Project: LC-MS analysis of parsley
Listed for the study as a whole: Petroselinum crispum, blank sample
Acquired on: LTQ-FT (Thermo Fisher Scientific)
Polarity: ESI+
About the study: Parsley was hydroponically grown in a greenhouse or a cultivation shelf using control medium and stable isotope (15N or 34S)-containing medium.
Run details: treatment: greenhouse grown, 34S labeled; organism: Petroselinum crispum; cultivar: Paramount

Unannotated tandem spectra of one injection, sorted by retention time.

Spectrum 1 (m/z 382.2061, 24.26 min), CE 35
363.7763; 84
347.3161; 47
337.9977; 58
336.0206; 78
253.0639; 248
234.9120; 80
131.9870; 999

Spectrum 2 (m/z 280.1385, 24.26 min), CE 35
265.0359; 67
262.0210; 144
249.1051; 67
234.1948; 42
221.1158; 334
205.0086; 54
203.8690; 41
197.8738; 44
118.0677; 999
100.0079; 185

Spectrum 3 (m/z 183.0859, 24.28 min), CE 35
166.0291; 46
164.9456; 999
147.0160; 600
141.9691; 91
129.0074; 111
68.9192; 41

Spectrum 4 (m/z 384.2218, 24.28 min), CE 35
131.9620; 999

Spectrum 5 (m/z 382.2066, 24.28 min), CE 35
363.8820; 72
335.9381; 98
253.0848; 133
220.1302; 41
131.9341; 999

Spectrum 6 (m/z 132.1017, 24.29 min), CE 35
85.9507; 999

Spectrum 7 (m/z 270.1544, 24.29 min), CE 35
253.0080; 999
252.0740; 826
241.1156; 45
234.2620; 72
229.1294; 71
224.9958; 61
224.0350; 55
171.9872; 757
168.0390; 91
163.0548; 41
155.0081; 73
153.9409; 46
152.8406; 106
145.0774; 76
138.0553; 453
128.0081; 57
123.1290; 52

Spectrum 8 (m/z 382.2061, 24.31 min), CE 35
364.3406; 84
253.0119; 170
251.3078; 43
220.0886; 77
132.0838; 999

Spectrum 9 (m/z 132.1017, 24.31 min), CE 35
85.9566; 999

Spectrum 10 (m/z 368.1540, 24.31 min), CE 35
350.2905; 87
332.9152; 71
324.0703; 52
321.8848; 104
236.9357; 74
233.0639; 43
209.2288; 50
206.1037; 139
187.9409; 239
175.1156; 48
170.1064; 87
145.9798; 78
132.1110; 999

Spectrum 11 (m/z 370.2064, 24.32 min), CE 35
352.9980; 61
352.1764; 190
334.8804; 78
326.1342; 47
324.2007; 52
270.0445; 61
208.1497; 91
131.9942; 999

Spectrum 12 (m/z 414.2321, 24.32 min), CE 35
405.4286; 40
396.3800; 160
395.4570; 159
339.2079; 64
283.0701; 85
252.1606; 52
132.0750; 999
120.8515; 57

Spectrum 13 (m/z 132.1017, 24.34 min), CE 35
85.9492; 999

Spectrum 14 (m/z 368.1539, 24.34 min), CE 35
353.3704; 53
351.3263; 149
350.2417; 142
349.1251; 58
340.3217; 282
332.1139; 70
327.3154; 56
322.3335; 48
309.2595; 45
280.3454; 55
270.2381; 52
242.1961; 48
237.0435; 98
229.1874; 47
218.9792; 51
206.0835; 252
188.0988; 217
170.0561; 84
155.9494; 68
132.0352; 999

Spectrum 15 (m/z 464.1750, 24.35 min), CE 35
446.2221; 84
332.1534; 999
314.1890; 81
170.0973; 63

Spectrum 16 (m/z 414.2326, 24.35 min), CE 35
396.3696; 130
395.3734; 125
283.0977; 163
273.2781; 53
251.9667; 116
131.9891; 999
121.0733; 44

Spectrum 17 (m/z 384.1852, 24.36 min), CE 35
132.0384; 999

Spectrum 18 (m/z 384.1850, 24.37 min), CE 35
131.9881; 999

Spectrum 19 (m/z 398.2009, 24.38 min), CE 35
379.8359; 51
296.3581; 43
267.0581; 58
236.1044; 70
132.0732; 999

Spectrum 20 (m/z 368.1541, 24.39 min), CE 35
350.2663; 485
345.1710; 77
340.3648; 369
327.2946; 129
323.1413; 80
237.0261; 58
222.0347; 46
206.1570; 234
188.1407; 530
181.0833; 100
170.0575; 380
164.0234; 45
141.9107; 43
132.0376; 999

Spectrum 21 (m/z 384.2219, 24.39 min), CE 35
366.9853; 169
348.9794; 56
327.3615; 49
253.9729; 132
133.0284; 617
131.9686; 999

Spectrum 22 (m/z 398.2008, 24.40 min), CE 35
380.3023; 93
236.1323; 73
132.0305; 999

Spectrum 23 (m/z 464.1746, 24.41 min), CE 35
446.2658; 78
332.1276; 999
314.2007; 86
170.1011; 49

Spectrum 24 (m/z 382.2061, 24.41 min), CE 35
133.1072; 52
132.0129; 999

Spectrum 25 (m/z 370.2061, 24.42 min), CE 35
362.2878; 43
352.2608; 203
341.9079; 67
326.0196; 59
324.2277; 116
239.0089; 127
208.0756; 140
132.0489; 999

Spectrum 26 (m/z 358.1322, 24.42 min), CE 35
340.3602; 386
227.0572; 87
196.0717; 999
178.9918; 175
151.0510; 50

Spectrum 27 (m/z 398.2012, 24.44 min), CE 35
236.2304; 44
132.0730; 999

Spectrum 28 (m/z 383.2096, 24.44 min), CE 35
365.1894; 169
245.0069; 41
133.0447; 549
131.9239; 999

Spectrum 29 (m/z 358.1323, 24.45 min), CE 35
340.3996; 381
227.0714; 65
195.9841; 999
178.9957; 240
151.0272; 76

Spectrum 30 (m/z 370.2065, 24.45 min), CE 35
342.2437; 67
328.3109; 50
324.2401; 46
239.0366; 47
207.8649; 70
131.9872; 999

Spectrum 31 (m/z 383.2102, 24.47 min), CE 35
365.2101; 213
337.0823; 44
263.1649; 95
132.9653; 692
131.9562; 999

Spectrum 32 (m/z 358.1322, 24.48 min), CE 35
340.3909; 404
339.7909; 101
312.3752; 40
227.0754; 62
195.9900; 999
179.0232; 235
151.0918; 112

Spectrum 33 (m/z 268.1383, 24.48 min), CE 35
250.9084; 999
250.0269; 769
240.2064; 81
233.0702; 302
232.0059; 123
227.0185; 53
223.9373; 73
223.0924; 63
221.9968; 125
212.1351; 41
182.0571; 68
170.0223; 498
162.1384; 93
151.9628; 122
146.1424; 41
136.0661; 226
126.0983; 59
109.1384; 55
88.9169; 759

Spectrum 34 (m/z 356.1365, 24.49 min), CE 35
338.3648; 290
327.3046; 117
314.2249; 47
225.0485; 83
194.0261; 999
177.0091; 229
176.0458; 330

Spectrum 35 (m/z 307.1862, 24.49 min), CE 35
289.0687; 174
175.9998; 999
164.1265; 115
131.9397; 103

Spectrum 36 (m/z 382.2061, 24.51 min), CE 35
366.0964; 52
365.1515; 82
133.1144; 770
131.9688; 999

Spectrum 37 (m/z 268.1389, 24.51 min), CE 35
259.2365; 52
250.8012; 999
249.9548; 862
240.2063; 87
233.0516; 221
226.9540; 88
221.9950; 76
213.9506; 54
208.8659; 56
169.9117; 464
136.0591; 143
97.0425; 50
88.9828; 768

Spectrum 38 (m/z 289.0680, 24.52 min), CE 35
280.0229; 72
279.1592; 107
271.1974; 999
270.1624; 429
261.1743; 131
253.1486; 137
247.2684; 138
245.2312; 111
243.0864; 115
238.9006; 54
229.0858; 269
228.1453; 80
226.7718; 75
225.9360; 61
224.8952; 78
218.8035; 57
216.9225; 48
205.0821; 52
197.1240; 159
189.0192; 106
184.8668; 73
176.9552; 118
175.0790; 60
172.1472; 91
170.9878; 70
164.8532; 109
162.1345; 80
142.0350; 106

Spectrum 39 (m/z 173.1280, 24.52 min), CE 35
154.9661; 967
152.0522; 63
145.0485; 545
142.9473; 86
141.0329; 47
132.0137; 266
130.9648; 97
129.9584; 165
129.0700; 999
127.0101; 471
120.0862; 99
116.9385; 298
115.0361; 86
113.9825; 42
99.9013; 113
98.9391; 121
98.0172; 159
55.9743; 41

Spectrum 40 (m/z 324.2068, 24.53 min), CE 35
268.1714; 999

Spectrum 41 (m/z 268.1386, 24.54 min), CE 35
259.8903; 62
250.9013; 999
250.1139; 905
248.2427; 48
240.1345; 62
233.0449; 330
232.1376; 207
231.1626; 74
225.2399; 90
224.1477; 45
211.0047; 45
204.0237; 47
178.1023; 59
169.9895; 426
163.1383; 41
162.0322; 55
151.9152; 66
145.0518; 46
136.0668; 163
110.1404; 62
88.9911; 979

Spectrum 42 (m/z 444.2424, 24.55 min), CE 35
426.1716; 57
400.3050; 237
358.2335; 41
312.8456; 432
151.0805; 999

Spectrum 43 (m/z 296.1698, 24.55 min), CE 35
287.0709; 169
281.2025; 64
279.1340; 313
278.1609; 999
277.2206; 126
276.2868; 42
264.2592; 61
260.0982; 98
254.9801; 129
251.1123; 182
250.0726; 290
235.8472; 61
230.1027; 47
210.0982; 380
181.7979; 60
171.0197; 63
132.0223; 185

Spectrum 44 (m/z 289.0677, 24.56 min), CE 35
271.1335; 999
270.1766; 734
253.0990; 204
251.1080; 80
247.1348; 50
246.2410; 51
245.1672; 130
243.2456; 50
234.1346; 51
231.8086; 74
229.2742; 237
227.0892; 132
199.0589; 124
193.1278; 55
184.8713; 56
177.1483; 69
174.9420; 96
173.2174; 72
171.0330; 233
169.1053; 59
167.2183; 58
165.1449; 73
161.1369; 49
156.9324; 79
156.0251; 96
142.9444; 53
127.0100; 202
126.1044; 110

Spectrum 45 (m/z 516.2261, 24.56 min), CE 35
507.2322; 66
498.3024; 136
470.4966; 54
453.9297; 176
425.8996; 44
412.6723; 54
398.1814; 52
396.9364; 44
386.7049; 79
384.9237; 328
378.3440; 76
369.1057; 81
367.1403; 384
354.0229; 75
348.2656; 46
346.7867; 69
340.2962; 51
335.9434; 250
331.3328; 288
319.0918; 64
283.3129; 57
278.9446; 41
240.2858; 88
231.0245; 112
221.0437; 41
205.0082; 999
186.9802; 70
181.8633; 51

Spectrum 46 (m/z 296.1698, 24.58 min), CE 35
287.2373; 97
281.0563; 63
280.0265; 65
278.9006; 479
278.0654; 999
273.7026; 50
268.2156; 47
260.8886; 42
259.9003; 199
255.0917; 58
251.1725; 584
250.0785; 189
240.2765; 90
232.9518; 73
209.9062; 461
196.1493; 69
194.1285; 92
148.0500; 50
133.0918; 46
132.0123; 151
116.9890; 85

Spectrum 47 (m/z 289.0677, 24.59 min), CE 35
283.1669; 53
280.1387; 104
271.0913; 999
270.1276; 790
260.0607; 99
253.1728; 55
245.1429; 85
244.1982; 64
243.0955; 192
228.9978; 197
228.1624; 192
227.1300; 145
225.0053; 149
203.2441; 53
197.0258; 85
187.0891; 68
177.0496; 60
174.9751; 80
171.9722; 113
171.0320; 430
154.0873; 133
150.9531; 58
143.1430; 85
142.0615; 154
136.0354; 59
127.1131; 53
124.9052; 83
92.9456; 60

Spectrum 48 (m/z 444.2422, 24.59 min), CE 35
400.3212; 384
313.0320; 299
312.3315; 164
196.1095; 54
151.0639; 999
132.1645; 62

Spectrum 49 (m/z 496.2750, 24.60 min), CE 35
478.9532; 48
477.9638; 999
461.1672; 48
449.9415; 57
442.1589; 40
434.4388; 55
420.5143; 45
392.0849; 53
386.7527; 55
378.0490; 272
365.0741; 45
355.0280; 84
349.0511; 40
335.1618; 318
334.2130; 164
319.9328; 92
311.1339; 139
310.3439; 43
301.9866; 62
298.3458; 124
281.1212; 40
236.9143; 103
234.1470; 43
167.1123; 156
149.1251; 118
144.8628; 83

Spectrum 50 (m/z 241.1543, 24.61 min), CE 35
223.0773; 270
213.1949; 45
195.9936; 999
168.0955; 49
164.0299; 59
144.0973; 175
127.9619; 294
83.9119; 207

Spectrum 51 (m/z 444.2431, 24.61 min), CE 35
400.2795; 431
313.0424; 322
312.3633; 87
151.0545; 999
133.0635; 55
132.1079; 56
